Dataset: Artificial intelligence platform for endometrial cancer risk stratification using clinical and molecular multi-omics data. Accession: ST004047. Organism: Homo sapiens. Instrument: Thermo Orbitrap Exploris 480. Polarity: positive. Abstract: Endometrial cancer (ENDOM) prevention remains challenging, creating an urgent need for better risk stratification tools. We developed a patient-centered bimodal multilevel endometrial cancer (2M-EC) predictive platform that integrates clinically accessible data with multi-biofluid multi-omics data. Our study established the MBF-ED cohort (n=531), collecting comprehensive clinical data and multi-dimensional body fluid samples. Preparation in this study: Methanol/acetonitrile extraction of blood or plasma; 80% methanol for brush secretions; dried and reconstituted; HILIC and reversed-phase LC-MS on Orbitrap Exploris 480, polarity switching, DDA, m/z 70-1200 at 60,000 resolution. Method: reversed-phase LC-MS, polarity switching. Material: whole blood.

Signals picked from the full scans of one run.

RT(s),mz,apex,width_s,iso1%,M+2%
531,304.285,9.5e5,11,-,-
531,811.603,9.4e5,13,-,-
531,611.472,8.9e5,3,-,-
531,706.537,8.9e5,12,-,-
531,132.145,7.9e5,6,-,-
531,421.331,6.7e5,9,-,-
531,279.232,4.0e6,5,24,-
531,491.373,2.5e6,11,37,-
531,374.363,1.9e6,5,-,-
531,792.591,1.3e6,11,-,-
531,405.336,8.7e5,13,-,-
531,809.592,8.4e5,3,-,-
531,499.378,8.3e5,9,-,-
531,87.177,7.6e5,15,-,-
531,95.086,7.0e5,8,-,-
531,391.284,7.0e5,15,-,-
531,341.304,5.6e5,5,-,-
531,461.325,5.2e5,4,-,-
532,782.570,3.7e6,19,-,-
532,467.373,2.4e6,9,-,-
532,281.248,1.5e6,3,-,-
532,299.258,1.0e6,8,-,-
532,533.382,1.0e6,9,-,-
532,515.372,9.9e5,13,-,-
532,616.176,9.0e5,8,-,-
532,401.341,7.2e5,19,-,-
532,776.560,7.0e5,3,-,-
533,361.274,5.8e6,4,23,-
533,475.378,3.4e6,11,-,-
533,621.303,3.2e6,4,42,-
533,643.285,3.0e6,3,34,-
533,200.164,1.7e6,5,-,-
533,159.149,9.4e5,14,-,-
533,287.237,8.0e5,3,-,-
533,419.315,6.5e5,7,-,-
533,405.300,6.1e5,11,-,-
533,389.341,2.0e6,6,-,-
533,862.646,1.8e6,3,-,-
533,466.329,1.6e6,4,-,-
533,589.427,1.5e6,3,-,-
